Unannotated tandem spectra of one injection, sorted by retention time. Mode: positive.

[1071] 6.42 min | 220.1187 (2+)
mz & INTENSITY [%] \\
220.1189 & 100 \\
148.0616 & 15 \\
202.1078 & 11 \\
160.0616 & 10 \\
90.0555 & 8 \\
184.0968 & 3 \\
74.0607 & 3 \\
119.0355 & 2 \\
136.0621 & 2 \\
186.0776 & 2 \\
121.0514 & 2 \\
116.0343 & 1 \\
174.0551 & 1 \\
174.1319 & 1 \\

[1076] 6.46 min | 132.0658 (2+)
mz & INTENSITY [%] \\
90.0555 & 100 \\
86.0971 & 41 \\
86.0607 & 11 \\
114.0914 & 9 \\
93.4056 & 8 \\
85.1113 & 8 \\
77.8701 & 7 \\
74.5960 & 7 \\
85.1383 & 6 \\
93.5502 & 6 \\
86.3634 & 6 \\
96.2273 & 6 \\
81.3595 & 6 \\
77.8752 & 6 \\

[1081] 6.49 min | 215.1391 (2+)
mz & INTENSITY [%] \\
70.0659 & 100 \\
197.0920 & 69 \\
215.1380 & 57 \\
167.0815 & 48 \\
179.0816 & 47 \\
187.1436 & 15 \\
133.0764 & 14 \\
161.0710 & 12 \\
137.0704 & 11 \\
169.0967 & 10 \\
121.0761 & 10 \\
122.0844 & 9 \\
116.0706 & 9 \\
151.0866 & 8 \\

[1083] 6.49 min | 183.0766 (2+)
mz & INTENSITY [%] \\
183.0760 & 100 \\
137.0704 & 26 \\
165.0655 & 17 \\
166.0492 & 9 \\
107.0606 & 9 \\
80.0498 & 7 \\
94.0654 & 7 \\
153.0653 & 6 \\
140.0703 & 6 \\
121.0757 & 5 \\
108.0684 & 5 \\
109.0760 & 5 \\
98.9844 & 5 \\
155.0807 & 4 \\

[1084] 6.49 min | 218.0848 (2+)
mz & INTENSITY [%] \\
218.0838 & 100 \\
82.0657 & 14 \\
73.0114 & 11 \\
172.0787 & 8 \\
200.0920 & 6 \\
128.0708 & 5 \\
86.0605 & 3 \\
182.0800 & 3 \\
55.0550 & 2 \\
172.0956 & 2 \\
172.1327 & 1 \\
174.1011 & 1 \\
154.0865 & 1 \\
159.0631 & 1 \\

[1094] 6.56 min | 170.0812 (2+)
mz & INTENSITY [%] \\
124.0758 & 100 \\
170.0809 & 98 \\
152.0706 & 54 \\
110.0604 & 40 \\
84.0450 & 36 \\
87.0446 & 26 \\
96.0812 & 12 \\
79.0549 & 7 \\
142.0864 & 7 \\
86.0606 & 7 \\
82.0657 & 6 \\
128.0708 & 3 \\
69.0341 & 3 \\
99.0558 & 3 \\

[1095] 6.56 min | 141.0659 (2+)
mz & INTENSITY [%] \\
141.0658 & 100 \\
95.0609 & 70 \\
96.0686 & 15 \\
123.0556 & 3 \\
68.0503 & 2 \\
97.0768 & 2 \\

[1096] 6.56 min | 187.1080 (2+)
mz & INTENSITY [%] \\
187.1074 & 100 \\
139.0865 & 77 \\
95.0609 & 74 \\
115.0504 & 66 \\
169.0972 & 43 \\
144.0768 & 36 \\
121.0762 & 34 \\
146.0811 & 24 \\
99.0555 & 11 \\
68.0503 & 10 \\
170.0558 & 8 \\
141.0478 & 7 \\
128.0705 & 7 \\
100.0763 & 5 \\

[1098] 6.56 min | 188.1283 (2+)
mz & INTENSITY [%] \\
188.1283 & 100 \\
170.0812 & 70 \\
152.0705 & 35 \\
124.0758 & 34 \\
101.0601 & 34 \\
170.1169 & 32 \\
142.0862 & 28 \\
55.0551 & 26 \\
100.0763 & 24 \\
142.1225 & 19 \\
84.0450 & 16 \\
70.0658 & 14 \\
88.1128 & 13 \\
81.0340 & 13 \\

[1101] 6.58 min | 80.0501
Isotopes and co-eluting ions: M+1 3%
mz & INTENSITY [%] \\
80.0501 & 100 \\
53.0394 & 2 \\

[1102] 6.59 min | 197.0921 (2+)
mz & INTENSITY [%] \\
179.0815 & 100 \\
197.0920 & 42 \\
133.0761 & 38 \\
136.0757 & 23 \\
78.0344 & 11 \\
154.0862 & 9 \\
162.0547 & 5 \\
105.0453 & 4 \\
87.0447 & 3 \\
180.0649 & 3 \\
68.0503 & 2 \\

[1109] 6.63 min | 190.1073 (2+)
mz & INTENSITY [%] \\
144.1018 & 100 \\
126.0914 & 75 \\
172.0968 & 68 \\
190.1073 & 23 \\
98.0969 & 15 \\
55.0551 & 14 \\
101.0601 & 13 \\
72.0452 & 11 \\
100.0763 & 7 \\
56.0503 & 6 \\
130.0870 & 6 \\
162.1122 & 5 \\
70.0657 & 5 \\
154.0865 & 5 \\

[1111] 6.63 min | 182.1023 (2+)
mz & INTENSITY [%] \\
101.0601 & 100 \\
147.0651 & 65 \\
165.0757 & 37 \\
59.0500 & 33 \\
164.0703 & 27 \\
61.0292 & 15 \\
136.0755 & 14 \\
119.0707 & 8 \\
110.0606 & 8 \\
83.0498 & 7 \\
122.0601 & 5 \\
108.0447 & 4 \\
73.0656 & 4 \\
141.0659 & 4 \\

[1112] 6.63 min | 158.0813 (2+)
mz & INTENSITY [%] \\
158.0814 & 100 \\
140.0706 & 59 \\
112.1124 & 32 \\
112.0761 & 25 \\
70.0659 & 12 \\
143.0724 & 10 \\
122.0609 & 7 \\
67.0551 & 6 \\
123.0446 & 6 \\
97.0654 & 5 \\
95.0495 & 5 \\
69.0708 & 5 \\
122.0798 & 4 \\
76.0401 & 4 \\

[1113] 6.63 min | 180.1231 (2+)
mz & INTENSITY [%] \\
180.1228 & 100 \\
118.0864 & 13 \\
162.1123 & 9 \\
88.0763 & 7 \\
70.0658 & 5 \\
74.0609 & 4 \\
120.0811 & 4 \\
133.0523 & 4 \\
145.0492 & 4 \\
56.0504 & 3 \\
134.0963 & 3 \\
132.1017 & 3 \\
100.0762 & 3 \\
117.0548 & 2 \\

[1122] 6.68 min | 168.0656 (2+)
mz & INTENSITY [%] \\
168.0654 & 100 \\
150.0550 & 46 \\
122.0602 & 30 \\
96.0449 & 18 \\
140.0706 & 11 \\
123.0679 & 7 \\
94.0656 & 6 \\
108.0445 & 6 \\
55.0551 & 4 \\
78.9678 & 3 \\
67.0548 & 3 \\
73.0655 & 3 \\
120.0115 & 2 \\
109.0525 & 1 \\

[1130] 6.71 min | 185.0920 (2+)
mz & INTENSITY [%] \\
185.0923 & 100 \\
139.0865 & 47 \\
167.0815 & 25 \\
81.0453 & 23 \\
144.0654 & 7 \\
59.0500 & 6 \\
95.0607 & 4 \\
103.0329 & 3 \\
97.0400 & 3 \\
98.0605 & 3 \\
127.0499 & 3 \\
80.0501 & 2 \\
150.0554 & 2 \\
85.0404 & 2 \\

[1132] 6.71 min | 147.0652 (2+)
mz & INTENSITY [%] \\
59.0499 & 100 \\
61.0292 & 41 \\
101.0598 & 38 \\
123.9649 & 30 \\
101.0792 & 15 \\
83.7377 & 9 \\
83.0498 & 9 \\
119.0527 & 8 \\
86.3617 & 7 \\
83.8081 & 7 \\
70.6955 & 7 \\
89.0237 & 7 \\
54.1256 & 6 \\
101.1156 & 6 \\

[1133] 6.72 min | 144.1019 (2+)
mz & INTENSITY [%] \\
98.0605 & 100 \\
98.0969 & 38 \\
144.1018 & 37 \\
84.0451 & 19 \\
55.0187 & 17 \\
126.0912 & 16 \\
70.0659 & 16 \\
55.0551 & 5 \\
85.0289 & 4 \\
56.0503 & 4 \\

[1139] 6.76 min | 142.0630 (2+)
mz & INTENSITY [%] \\
96.0638 & 100 \\
97.0720 & 95 \\
95.0609 & 25 \\
124.0594 & 15 \\
98.0799 & 8 \\
69.0537 & 5 \\
68.0504 & 3 \\

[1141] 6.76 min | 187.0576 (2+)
mz & INTENSITY [%] \\
187.0575 & 100 \\
139.0865 & 85 \\
95.0608 & 67 \\
121.0762 & 32 \\
169.0972 & 25 \\
68.0502 & 13 \\
169.0609 & 9 \\
115.0503 & 6 \\
141.0482 & 5 \\
84.0450 & 4 \\
151.0863 & 3 \\
128.0709 & 3 \\
169.0438 & 2 \\
144.0770 & 2 \\

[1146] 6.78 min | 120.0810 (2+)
mz & INTENSITY [%] \\
120.0810 & 100 \\
103.0547 & 35 \\
93.0704 & 7 \\
91.0548 & 5 \\
95.0496 & 3 \\
105.0450 & 2 \\
77.0390 & 1 \\
53.0394 & 1 \\
118.0653 & 1 \\

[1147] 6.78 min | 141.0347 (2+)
mz & INTENSITY [%] \\
95.0609 & 100 \\
96.0687 & 86 \\
123.0556 & 11 \\
97.0765 & 6 \\
68.0502 & 6 \\
54.0348 & 4 \\

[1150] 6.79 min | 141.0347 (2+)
mz & INTENSITY [%] \\
95.0609 & 100 \\
96.0687 & 85 \\
123.0554 & 13 \\
97.0765 & 8 \\
68.0502 & 6 \\
54.0346 & 4 \\

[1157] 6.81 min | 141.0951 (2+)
mz & INTENSITY [%] \\
95.0609 & 100 \\
96.0687 & 89 \\
123.0555 & 12 \\
97.0765 & 6 \\
68.0502 & 6 \\
54.0345 & 3 \\

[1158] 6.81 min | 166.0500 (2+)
mz & INTENSITY [%] \\
120.0810 & 100 \\
103.0546 & 17 \\
131.0491 & 3 \\
93.0705 & 3 \\

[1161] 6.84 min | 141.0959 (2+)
mz & INTENSITY [%] \\
95.0609 & 100 \\
96.0687 & 82 \\
123.0554 & 12 \\
97.0765 & 8 \\
68.0502 & 6 \\
54.0346 & 4 \\

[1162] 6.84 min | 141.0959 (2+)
mz & INTENSITY [%] \\
95.0609 & 100 \\
96.0687 & 93 \\
123.0553 & 12 \\
97.0765 & 8 \\
68.0502 & 6 \\
54.0346 & 5 \\

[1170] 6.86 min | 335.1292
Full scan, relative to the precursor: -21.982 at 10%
mz & INTENSITY [%] \\
335.1303 & 100 \\

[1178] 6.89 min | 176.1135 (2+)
mz & INTENSITY [%] \\
129.1048 & 100 \\
111.0814 & 15 \\
176.1131 & 8 \\
86.0606 & 5 \\
130.1228 & 4 \\
140.0799 & 3 \\
100.0940 & 2 \\
158.0784 & 2 \\
85.0749 & 2 \\

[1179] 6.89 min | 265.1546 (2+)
mz & INTENSITY [%] \\
265.1544 & 100 \\
165.1023 & 11 \\
123.0917 & 8 \\
55.0551 & 7 \\
123.0556 & 2 \\
147.0914 & 2 \\
124.0633 & 2 \\
59.0500 & 2 \\
81.0454 & 2 \\
101.0600 & 1 \\
83.0500 & 1 \\

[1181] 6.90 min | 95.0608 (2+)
mz & INTENSITY [%] \\
95.0610 & 100 \\
68.0503 & 13 \\
54.0347 & 8 \\
84.4045 & 4 \\
77.2279 & 4 \\
80.6967 & 4 \\
77.2858 & 4 \\
77.9347 & 3 \\
73.9779 & 3 \\
73.9725 & 3 \\
68.0608 & 3 \\
107.8701 & 3 \\
54.1221 & 3 \\
77.2741 & 3 \\

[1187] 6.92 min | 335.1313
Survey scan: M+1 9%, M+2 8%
mz & INTENSITY [%] \\
335.1303 & 100 \\
107.8724 & 1 \\

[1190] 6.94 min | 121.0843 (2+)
mz & INTENSITY [%] \\
121.0844 & 100 \\
104.0580 & 35 \\
94.0737 & 6 \\
92.0581 & 5 \\
96.0534 & 3 \\
106.0485 & 2 \\
103.0546 & 2 \\
93.0704 & 2 \\
78.0427 & 1 \\
91.0547 & 1 \\

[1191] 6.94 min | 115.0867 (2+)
mz & INTENSITY [%] \\
70.0659 & 100 \\
115.0869 & 26 \\
97.0765 & 6 \\

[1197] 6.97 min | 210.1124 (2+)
mz & INTENSITY [%] \\
210.1125 & 100 \\
110.0604 & 42 \\
101.0602 & 12 \\
55.0551 & 10 \\
59.0500 & 4 \\
192.1020 & 4 \\
83.0497 & 3 \\
121.0652 & 1 \\

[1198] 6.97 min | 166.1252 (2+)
mz & INTENSITY [%] \\
120.0810 & 100 \\
103.0546 & 14 \\
131.0493 & 4 \\
93.0704 & 2 \\

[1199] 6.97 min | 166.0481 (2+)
mz & INTENSITY [%] \\
120.0810 & 100 \\
103.0546 & 15 \\
131.0493 & 3 \\
93.0703 & 3 \\
149.0596 & 2 \\

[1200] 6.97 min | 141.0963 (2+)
mz & INTENSITY [%] \\
95.0609 & 100 \\
96.0687 & 87 \\
123.0555 & 12 \\
97.0762 & 8 \\
68.0502 & 6 \\
54.0345 & 4 \\

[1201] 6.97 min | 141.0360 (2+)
mz & INTENSITY [%] \\
95.0609 & 100 \\
96.0687 & 92 \\
123.0553 & 13 \\
97.0765 & 9 \\
68.0501 & 6 \\
54.0347 & 4 \\
81.0453 & 3 \\

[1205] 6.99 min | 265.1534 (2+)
mz & INTENSITY [%] \\
265.1547 & 100 \\
165.1023 & 12 \\
123.0918 & 7 \\
55.0551 & 7 \\
123.0556 & 2 \\
59.0500 & 1 \\
81.0454 & 1 \\
124.0635 & 1 \\
147.0916 & 1 \\
101.0602 & 1 \\
83.0499 & 1 \\

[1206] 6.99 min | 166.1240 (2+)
mz & INTENSITY [%] \\
120.0810 & 100 \\
103.0547 & 17 \\
131.0492 & 3 \\
93.0704 & 3 \\

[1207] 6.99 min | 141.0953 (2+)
mz & INTENSITY [%] \\
95.0609 & 100 \\
96.0687 & 88 \\
123.0554 & 13 \\
97.0764 & 8 \\
68.0504 & 6 \\
54.0346 & 4 \\

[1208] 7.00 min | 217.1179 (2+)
mz & INTENSITY [%] \\
199.1078 & 100 \\
217.1188 & 58 \\
129.1047 & 56 \\
109.0764 & 53 \\
176.1132 & 23 \\
111.0817 & 10 \\
181.0972 & 8 \\
153.1711 & 5 \\
122.0839 & 4 \\
77.9429 & 3 \\
121.0761 & 3 \\
135.0923 & 3 \\
77.5228 & 3 \\
96.2262 & 3 \\

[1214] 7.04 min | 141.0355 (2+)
mz & INTENSITY [%] \\
95.0609 & 100 \\
96.0687 & 84 \\
123.0555 & 13 \\
97.0764 & 7 \\
68.0503 & 6 \\
54.0347 & 3 \\

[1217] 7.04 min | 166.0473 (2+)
mz & INTENSITY [%] \\
120.0810 & 100 \\
103.0546 & 18 \\
131.0492 & 3 \\
93.0704 & 3 \\
79.0549 & 2 \\

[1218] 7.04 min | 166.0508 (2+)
mz & INTENSITY [%] \\
120.0810 & 100 \\
103.0546 & 24 \\
93.0704 & 4 \\
131.0493 & 3 \\
79.0549 & 3 \\
91.0547 & 2 \\

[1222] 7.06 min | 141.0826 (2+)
mz & INTENSITY [%] \\
95.0609 & 100 \\
96.0687 & 87 \\
123.0555 & 11 \\
97.0766 & 7 \\
68.0503 & 6 \\
54.0347 & 3 \\

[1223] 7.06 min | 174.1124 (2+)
mz & INTENSITY [%] \\
174.1125 & 100 \\
128.1072 & 57 \\
156.1019 & 42 \\
70.0659 & 32 \\
128.0708 & 31 \\
156.0655 & 26 \\
110.0969 & 20 \\
114.0554 & 8 \\
82.0657 & 8 \\
84.0450 & 6 \\
59.0501 & 4 \\
138.0550 & 4 \\
100.0759 & 2 \\
69.0341 & 2 \\

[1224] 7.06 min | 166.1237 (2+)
mz & INTENSITY [%] \\
120.0810 & 100 \\
103.0546 & 15 \\
131.0493 & 3 \\
93.0703 & 3 \\

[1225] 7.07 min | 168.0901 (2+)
mz & INTENSITY [%] \\
120.0810 & 100 \\
122.0879 & 81 \\
121.0846 & 24 \\
103.0546 & 18 \\
168.0905 & 13 \\
105.0611 & 12 \\
122.0605 & 8 \\
150.0551 & 7 \\
140.0707 & 6 \\
104.0582 & 4 \\
133.0556 & 4 \\
109.0529 & 3 \\
104.0427 & 2 \\

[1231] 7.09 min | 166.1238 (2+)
mz & INTENSITY [%] \\
120.0810 & 100 \\
103.0546 & 21 \\
93.0705 & 4 \\
131.0492 & 3 \\
79.0549 & 2 \\
91.0548 & 2 \\

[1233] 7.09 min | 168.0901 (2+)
mz & INTENSITY [%] \\
120.0810 & 100 \\
122.0881 & 71 \\
121.0845 & 22 \\
103.0546 & 14 \\
168.0900 & 11 \\
122.0606 & 11 \\
105.0615 & 10 \\
104.0582 & 5 \\
150.0546 & 5 \\
140.0709 & 5 \\
104.0430 & 4 \\
122.0355 & 4 \\
133.0556 & 4 \\
93.0705 & 3 \\

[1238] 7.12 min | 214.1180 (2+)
mz & INTENSITY [%] \\
214.1200 & 100 \\
82.0657 & 41 \\
196.1093 & 39 \\
55.0551 & 18 \\
168.1212 & 7 \\
182.0929 & 7 \\
101.0606 & 5 \\
115.0500 & 5 \\
168.1031 & 3 \\
107.8645 & 2 \\
96.2138 & 2 \\
83.9507 & 2 \\
83.9448 & 2 \\
58.9287 & 2 \\

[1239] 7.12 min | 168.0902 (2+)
mz & INTENSITY [%] \\
120.0810 & 100 \\
122.0879 & 80 \\
121.0844 & 23 \\
103.0547 & 15 \\
105.0614 & 14 \\
122.0604 & 11 \\
168.0893 & 8 \\
150.0544 & 7 \\
104.0426 & 6 \\
122.0360 & 6 \\
104.0583 & 5 \\
140.0707 & 4 \\
133.0552 & 3 \\
65.0064 & 3 \\

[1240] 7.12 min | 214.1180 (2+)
mz & INTENSITY [%] \\
214.1198 & 100 \\
82.0658 & 35 \\
196.1090 & 33 \\
55.0551 & 18 \\
168.1207 & 8 \\
182.0919 & 7 \\
101.0598 & 4 \\
115.0503 & 4 \\
168.1020 & 2 \\
126.0914 & 2 \\
150.0907 & 2 \\
83.7051 & 2 \\
98.0970 & 2 \\
70.0658 & 2 \\

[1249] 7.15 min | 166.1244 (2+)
mz & INTENSITY [%] \\
120.0810 & 100 \\
103.0546 & 16 \\
131.0492 & 3 \\
93.0704 & 3 \\
149.0596 & 2 \\
79.0549 & 2 \\

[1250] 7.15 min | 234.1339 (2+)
mz & INTENSITY [%] \\
216.1231 & 100 \\
174.1126 & 61 \\
156.1019 & 49 \\
234.1331 & 34 \\
84.0814 & 29 \\
55.0551 & 23 \\
192.1229 & 17 \\
100.0762 & 14 \\
101.0604 & 12 \\
198.1124 & 12 \\
216.1600 & 10 \\
112.0756 & 9 \\
59.0501 & 8 \\
144.9932 & 7 \\

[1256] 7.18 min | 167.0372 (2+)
mz & INTENSITY [%] \\
121.0845 & 100 \\
103.0394 & 28 \\
121.0320 & 23 \\
104.0579 & 17 \\
120.0811 & 14 \\
65.0064 & 10 \\
57.0343 & 8 \\
167.0372 & 7 \\
85.0290 & 4 \\
132.0526 & 4 \\
94.0736 & 2 \\
150.0636 & 2 \\

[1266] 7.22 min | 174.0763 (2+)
mz & INTENSITY [%] \\
128.0707 & 100 \\
156.0654 & 81 \\
156.1018 & 74 \\
174.0759 & 57 \\
128.1069 & 43 \\
82.0658 & 25 \\
101.0601 & 21 \\
70.0659 & 18 \\
110.0967 & 18 \\
100.0762 & 17 \\
84.0451 & 17 \\
114.0552 & 14 \\
156.0848 & 14 \\
138.0553 & 13 \\

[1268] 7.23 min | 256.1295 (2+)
mz & INTENSITY [%] \\
256.1297 & 100 \\
141.1022 & 51 \\
193.0972 & 48 \\
143.0702 & 41 \\
151.0866 & 33 \\
197.0920 & 31 \\
210.1242 & 29 \\
97.0288 & 26 \\
81.0705 & 23 \\
239.1023 & 21 \\
85.0291 & 15 \\
124.0760 & 13 \\
96.0812 & 12 \\
203.0912 & 11 \\

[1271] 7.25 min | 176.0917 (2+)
mz & INTENSITY [%] \\
129.1048 & 100 \\
111.0814 & 18 \\
100.0761 & 18 \\
176.0916 & 17 \\
130.0864 & 9 \\
112.0759 & 8 \\
158.0800 & 7 \\
140.0697 & 7 \\
98.0607 & 4 \\
84.0450 & 3 \\
85.0749 & 2 \\

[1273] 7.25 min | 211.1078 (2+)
mz & INTENSITY [%] \\
211.1071 & 100 \\
101.0602 & 33 \\
111.0558 & 27 \\
55.0551 & 20 \\
110.0599 & 6 \\
83.0493 & 5 \\
111.0637 & 4 \\
70.0292 & 4 \\
59.0498 & 4 \\
193.0945 & 3 \\
83.7938 & 3 \\
87.0441 & 2 \\
150.0907 & 2 \\
181.4460 & 2 \\

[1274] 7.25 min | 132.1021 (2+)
mz & INTENSITY [%] \\
86.0970 & 100 \\
132.1021 & 7 \\
83.7062 & 2 \\
104.0583 & 2 \\
77.9372 & 2 \\
91.8784 & 2 \\

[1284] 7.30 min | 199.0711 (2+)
mz & INTENSITY [%] \\
182.0447 & 100 \\
164.0340 & 26 \\
156.0768 & 23 \\
136.0393 & 12 \\
138.0661 & 9 \\
153.1020 & 8 \\
108.0446 & 6 \\
199.0740 & 5 \\
112.0872 & 4 \\
80.0500 & 3 \\
90.0344 & 3 \\
110.0604 & 3 \\

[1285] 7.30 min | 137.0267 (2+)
mz & INTENSITY [%] \\
55.0187 & 100 \\
73.0291 & 95 \\
119.0163 & 53 \\
65.0063 & 47 \\
137.0270 & 10 \\
76.7021 & 2 \\
107.8663 & 2 \\
76.6516 & 2 \\

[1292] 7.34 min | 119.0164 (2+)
mz & INTENSITY [%] \\
55.0187 & 100 \\
119.0163 & 18 \\

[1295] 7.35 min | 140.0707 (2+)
mz & INTENSITY [%] \\
140.0706 & 100 \\
96.0449 & 47 \\
68.0499 & 2 \\

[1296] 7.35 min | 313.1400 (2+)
mz & INTENSITY [%] \\
236.0916 & 100 \\
278.1022 & 87 \\
313.1389 & 55 \\
253.1183 & 54 \\
260.0916 & 46 \\
55.0551 & 31 \\
235.1078 & 22 \\
296.1127 & 18 \\
250.1076 & 15 \\
277.1180 & 15 \\
208.0968 & 13 \\
192.1017 & 11 \\
218.0816 & 11 \\
80.0501 & 10 \\

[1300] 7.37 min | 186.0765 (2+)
mz & INTENSITY [%] \\
87.0558 & 100 \\
122.0602 & 99 \\
168.0641 & 75 \\
138.0550 & 62 \\
150.0550 & 53 \\
158.0924 & 50 \\
140.0823 & 49 \\
128.0707 & 47 \\
115.0504 & 40 \\
72.0451 & 21 \\
109.0525 & 21 \\
168.0780 & 20 \\
69.0455 & 19 \\
82.0659 & 19 \\

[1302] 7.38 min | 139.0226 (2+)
mz & INTENSITY [%] \\
92.1107 & 100 \\
55.0187 & 83 \\
73.0291 & 71 \\
81.0454 & 45 \\
67.0021 & 33 \\
122.0717 & 28 \\
121.0125 & 25 \\
79.0552 & 23 \\
139.0224 & 18 \\
56.9657 & 10 \\
93.0702 & 9 \\
76.5631 & 7 \\
101.2344 & 6 \\
121.7672 & 6 \\

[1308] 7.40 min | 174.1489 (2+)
mz & INTENSITY [%] \\
156.1018 & 100 \\
174.1487 & 95 \\
156.0848 & 75 \\
109.0720 & 53 \\
101.0602 & 51 \\
138.0747 & 41 \\
55.0551 & 29 \\
74.0608 & 26 \\
128.0708 & 19 \\
87.1003 & 16 \\
100.0762 & 15 \\
112.0761 & 9 \\
108.0696 & 9 \\
83.0498 & 9 \\

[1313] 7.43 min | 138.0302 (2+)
mz & INTENSITY [%] \\
74.0324 & 100 \\
56.0221 & 87 \\
73.0290 & 59 \\
120.0199 & 57 \\
55.0186 & 51 \\
96.0448 & 45 \\
65.0064 & 34 \\
64.0190 & 31 \\
110.0603 & 17 \\
91.1072 & 16 \\
84.1109 & 16 \\
76.9520 & 15 \\
66.0096 & 12 \\
80.4093 & 11 \\

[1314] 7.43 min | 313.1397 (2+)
mz & INTENSITY [%] \\
236.0915 & 100 \\
278.1019 & 85 \\
313.1388 & 55 \\
253.1180 & 54 \\
260.0915 & 45 \\
55.0551 & 26 \\
235.1076 & 19 \\
296.1125 & 16 \\
250.1070 & 16 \\
277.1176 & 12 \\
208.0969 & 11 \\
192.1018 & 9 \\
108.0446 & 9 \\
101.0602 & 9 \\

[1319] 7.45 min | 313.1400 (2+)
mz & INTENSITY [%] \\
236.0916 & 100 \\
278.1021 & 96 \\
253.1181 & 60 \\
313.1390 & 58 \\
260.0912 & 58 \\
55.0551 & 29 \\
235.1077 & 24 \\
296.1116 & 17 \\
277.1177 & 16 \\
250.1073 & 15 \\
208.0964 & 13 \\
192.1020 & 11 \\
218.0809 & 11 \\
80.0501 & 10 \\

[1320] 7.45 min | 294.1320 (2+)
mz & INTENSITY [%] \\
138.0549 & 100 \\
120.0810 & 89 \\
186.0760 & 48 \\
276.1047 & 45 \\
168.0654 & 44 \\
248.1277 & 34 \\
126.0551 & 24 \\
96.0449 & 23 \\
166.0861 & 19 \\
144.0656 & 18 \\
230.1176 & 13 \\
55.0551 & 12 \\
84.0450 & 11 \\
103.0548 & 10 \\

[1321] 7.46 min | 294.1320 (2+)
mz & INTENSITY [%] \\
138.0549 & 100 \\
120.0810 & 93 \\
186.0760 & 50 \\
276.1047 & 45 \\
168.0655 & 39 \\
248.1277 & 38 \\
96.0449 & 25 \\
126.0550 & 25 \\
144.0655 & 19 \\
166.0862 & 18 \\
55.0551 & 13 \\
103.0546 & 11 \\
230.1175 & 11 \\
84.0450 & 11 \\

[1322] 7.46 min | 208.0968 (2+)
mz & INTENSITY [%] \\
208.0970 & 100 \\
162.0913 & 86 \\
108.0811 & 22 \\
145.0649 & 21 \\
162.0556 & 11 \\
160.0759 & 10 \\
117.0704 & 9 \\
55.0551 & 9 \\
155.0599 & 8 \\
101.0603 & 7 \\
91.0548 & 5 \\
93.0579 & 4 \\
164.1071 & 4 \\
190.1071 & 4 \\

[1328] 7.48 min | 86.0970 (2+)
mz & INTENSITY [%] \\
86.0970 & 100 \\
69.0703 & 11 \\
77.6231 & 3 \\
80.9512 & 2 \\
77.5944 & 2 \\
74.3525 & 2 \\
77.4711 & 2 \\
88.8050 & 2 \\
81.1135 & 2 \\
93.0868 & 2 \\
81.0478 & 2 \\
77.5616 & 2 \\
70.6965 & 2 \\
80.9790 & 2 \\

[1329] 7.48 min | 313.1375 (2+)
mz & INTENSITY [%] \\
236.0915 & 100 \\
278.1022 & 86 \\
313.1378 & 59 \\
260.0912 & 49 \\
253.1180 & 48 \\
55.0551 & 23 \\
235.1075 & 21 \\
296.1125 & 17 \\
250.1072 & 15 \\
277.1170 & 15 \\
192.1014 & 12 \\
208.0966 & 12 \\
108.0443 & 11 \\
218.0809 & 9 \\

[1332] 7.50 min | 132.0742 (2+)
mz & INTENSITY [%] \\
86.0970 & 100 \\

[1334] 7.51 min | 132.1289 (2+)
mz & INTENSITY [%] \\
86.0970 & 100 \\

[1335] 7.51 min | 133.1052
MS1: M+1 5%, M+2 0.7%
mz & INTENSITY [%] \\
87.1003 & 100 \\
86.0970 & 20 \\
133.1053 & 12 \\

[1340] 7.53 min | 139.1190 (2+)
mz & INTENSITY [%] \\
92.1108 & 100 \\
139.1189 & 5 \\
73.0291 & 4 \\
55.0188 & 3 \\
81.0454 & 3 \\
121.0124 & 2 \\

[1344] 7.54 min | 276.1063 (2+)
mz & INTENSITY [%] \\
138.0549 & 100 \\
168.0654 & 37 \\
186.0760 & 34 \\
126.0550 & 29 \\
144.0654 & 24 \\
276.1077 & 20 \\
96.0448 & 20 \\
84.0450 & 12 \\
120.0809 & 9 \\
98.0605 & 7 \\
69.0342 & 5 \\
81.0342 & 4 \\
97.0288 & 4 \\
258.1333 & 3 \\

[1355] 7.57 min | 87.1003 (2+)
mz & INTENSITY [%] \\
87.1002 & 100 \\
77.2368 & 11 \\
73.9611 & 11 \\
77.2884 & 10 \\
84.4162 & 9 \\
70.9522 & 8 \\
68.1300 & 8 \\
77.2552 & 8 \\
77.2103 & 8 \\
80.7619 & 8 \\
77.2837 & 8 \\
77.2607 & 8 \\
84.4433 & 7 \\
77.3331 & 7 \\

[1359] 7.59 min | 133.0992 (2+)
mz & INTENSITY [%] \\
87.1003 & 100 \\
86.0970 & 22 \\

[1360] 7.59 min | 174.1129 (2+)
mz & INTENSITY [%] \\
156.1018 & 100 \\
174.1124 & 78 \\
87.1003 & 75 \\
86.0970 & 53 \\
156.0849 & 47 \\
133.1056 & 46 \\
109.0719 & 29 \\
101.0601 & 26 \\
138.0749 & 21 \\
74.0607 & 21 \\
55.0550 & 18 \\
132.1018 & 15 \\
112.0761 & 10 \\
84.0817 & 8 \\

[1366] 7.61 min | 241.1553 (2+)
mz & INTENSITY [%] \\
241.1545 & 100 \\
223.1446 & 23 \\
141.1020 & 10 \\
55.0551 & 6 \\
96.0812 & 6 \\
124.0757 & 5 \\
179.1177 & 4 \\
205.1344 & 4 \\
83.0497 & 3 \\
101.0602 & 3 \\
80.0500 & 2 \\
223.1082 & 2 \\
79.0551 & 2 \\
81.0705 & 2 \\

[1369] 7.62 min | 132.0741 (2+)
mz & INTENSITY [%] \\
86.0970 & 100 \\

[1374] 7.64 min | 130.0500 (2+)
mz & INTENSITY [%] \\
84.0450 & 100 \\
130.0499 & 23 \\
56.0503 & 6 \\
84.0813 & 3 \\

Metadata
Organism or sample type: Homo sapiens
MS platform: Thermo Q Exactive HF hybrid Orbitrap
Preparation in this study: Stool polar metabolite extraction at 10 mg/mL; HILIC (SeQuant ZIC-pHILIC) LC-MS/MS on Thermo Q Exactive HF with data-dependent acquisition.
Material: feces
Clinical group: peanut allergic
Sample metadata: chromatography: HILIC; SeQuant ZIC-pHILIC (150 x 2.1 mm,5um); allergic infant: Allergic 8 yrs
Study: Stool global metabolite levels in peanut allergy (Part 2)
